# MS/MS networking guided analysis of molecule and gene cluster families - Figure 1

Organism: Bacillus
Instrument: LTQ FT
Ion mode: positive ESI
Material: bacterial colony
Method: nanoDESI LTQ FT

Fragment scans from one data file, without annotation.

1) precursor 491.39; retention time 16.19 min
**top [> 50 %]** 473.324,472.392
**high [15–50 %]** 460.229,447.186,446.194,347.210
**mid [4–15 %]** 474.288,448.280,445.387,430.327

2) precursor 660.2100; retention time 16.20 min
**top [> 50 %]** 641.840,641.011
**high [15–50 %]** 643.111,615.179,599.231,559.048,497.073
**mid [4–15 %]** 616.269,601.286,479.279

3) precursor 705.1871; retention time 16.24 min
**top [> 50 %]** 690.089,689.221,688.254,646.287,645.152
**high [15–50 %]** 687.282,661.042,647.214,544.315,543.237

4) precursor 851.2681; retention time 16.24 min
**top [> 50 %]** 792.334,791.309,690.284,689.313,671.284,527.262,509.287
**high [15–50 %]** 672.270,528.273,510.292

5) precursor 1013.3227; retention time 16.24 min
**top [> 50 %]** 954.356,953.336,852.378,851.391,833.303,690.317,689.298
**high [15–50 %]** 834.288,671.303,509.243

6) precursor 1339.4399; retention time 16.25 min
**top [> 50 %]** 1277.406,1175.424,1013.353
**high [15–50 %]** 1278.452,1176.474,1157.401,1014.416,995.359,851.326,833.328

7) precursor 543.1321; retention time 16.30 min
**top [> 50 %]** 528.185,527.428,526.210
**high [15–50 %]** 502.269,501.032,500.093,498.924,486.200,485.299,484.195

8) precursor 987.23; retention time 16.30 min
**top [> 50 %]** 897.286
**high [15–50 %]** 969.768,968.743,967.659,940.159,896.289
**mid [4–15 %]** 942.096,941.164,895.169,859.229

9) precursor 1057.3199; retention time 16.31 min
**top [> 50 %]** 1039.411,1038.378
**high [15–50 %]** 1040.092,1026.703,1021.260,1012.847,1011.813,1010.940,983.857,971.778

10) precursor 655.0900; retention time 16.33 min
**top [> 50 %]** 637.453,636.154
**high [15–50 %]** 611.172,610.335,608.195,526.169,510.201
**mid [4–15 %]** 625.528,595.240,586.129

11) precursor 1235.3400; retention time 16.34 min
**top [> 50 %]** 1217.456,1216.340,1215.533
**high [15–50 %]** 1204.142,1199.366,1198.466,1190.556,1176.295,1173.338,1078.511

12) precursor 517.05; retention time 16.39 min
**top [> 50 %]** 499.286,498.280,427.101,167.096
**high [15–50 %]** 497.453,473.253,472.049,457.268,426.098,387.834

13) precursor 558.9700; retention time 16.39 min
**top [> 50 %]** 541.363,540.433,539.421
**high [15–50 %]** 513.276,512.197
**mid [4–15 %]** 542.406,515.372,514.243,499.396,475.145

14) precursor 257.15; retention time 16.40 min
**top [> 50 %]** 140.080
**high [15–50 %]** 241.285,239.227,214.208,197.176,141.125
**mid [4–15 %]** 238.140,199.221,195.999
**low [≤ 4 %]** 85.094

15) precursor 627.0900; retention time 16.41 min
**top [> 50 %]** 609.321,608.291
**high [15–50 %]** 583.253,582.160,581.033,580.077,559.049,557.890,543.095,542.081

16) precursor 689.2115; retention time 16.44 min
**top [> 50 %]** 630.284,528.313,527.300,510.223,509.198
**high [15–50 %]** 673.317,672.303,629.249,529.271,347.152

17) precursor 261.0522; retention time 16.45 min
**top [> 50 %]** 243.068
**high [15–50 %]** 219.138,217.151,216.130,202.993,201.112,193.075,191.847,190.139
**mid [4–15 %]** 244.085

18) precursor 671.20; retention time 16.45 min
**top [> 50 %]** 653.344,652.288,509.174
**high [15–50 %]** 654.239,624.790,623.833,602.021,586.838,585.769,347.164

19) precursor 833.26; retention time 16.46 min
**top [> 50 %]** 816.592,815.605,787.927,759.584,749.899,748.839,671.351,509.291
**high [15–50 %]** 758.337,747.871

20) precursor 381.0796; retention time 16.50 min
**top [> 50 %]** 363.274,362.210,188.035
**high [15–50 %]** 364.256,338.208,336.153,334.145,320.317,312.099,306.272

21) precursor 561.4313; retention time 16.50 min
**top [> 50 %]** 543.309
**high [15–50 %]** 544.245,542.275,516.229,501.248
**mid [4–15 %]** 517.320,515.180,503.411,487.296,476.944

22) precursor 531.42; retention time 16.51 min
**top [> 50 %]** 513.281,512.194
**high [15–50 %]** 514.275,487.267,486.129,485.189,447.014,446.061
**mid [4–15 %]** 471.278,463.159

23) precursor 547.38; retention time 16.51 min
**top [> 50 %]** 529.359,528.289
**high [15–50 %]** 530.344,503.311,502.269,501.164,462.935,462.111
**mid [4–15 %]** 500.156,461.396

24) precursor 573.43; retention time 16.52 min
**top [> 50 %]** 555.401
**high [15–50 %]** 556.353,554.378,528.289,527.208,489.013
**mid [4–15 %]** 530.330,529.227,513.316,505.053

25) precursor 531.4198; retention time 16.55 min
**top [> 50 %]** 515.317,514.379
**high [15–50 %]** 516.461,489.290,448.823
**mid [4–15 %]** 488.300,486.924,475.295,473.286,459.304

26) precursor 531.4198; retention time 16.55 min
**top [> 50 %]** 511.288,510.233
**high [15–50 %]** 512.267,483.191,468.360,444.114,366.231,365.213,348.206,347.242

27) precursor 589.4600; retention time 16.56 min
**top [> 50 %]** 571.484
**high [15–50 %]** 572.523,570.404,545.350,544.401,543.396
**mid [4–15 %]** 546.356,529.359,516.069,505.274

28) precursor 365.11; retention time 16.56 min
**top [> 50 %]** 347.274,305.039,203.042
**high [15–50 %]** 346.235
**mid [4–15 %]** 322.281,321.179,320.212,319.036,306.074,275.111

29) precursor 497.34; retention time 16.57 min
**top [> 50 %]** 479.331,478.319
**high [15–50 %]** 480.466,453.206
**mid [4–15 %]** 454.291,452.160,451.228,437.197,429.240,428.322

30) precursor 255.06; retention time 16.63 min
**top [> 50 %]** 194.166
**high [15–50 %]** 237.231
**mid [4–15 %]** 239.257,236.162,220.226,208.200,164.133,157.027
**low [≤ 4 %]** 197.085,113.095
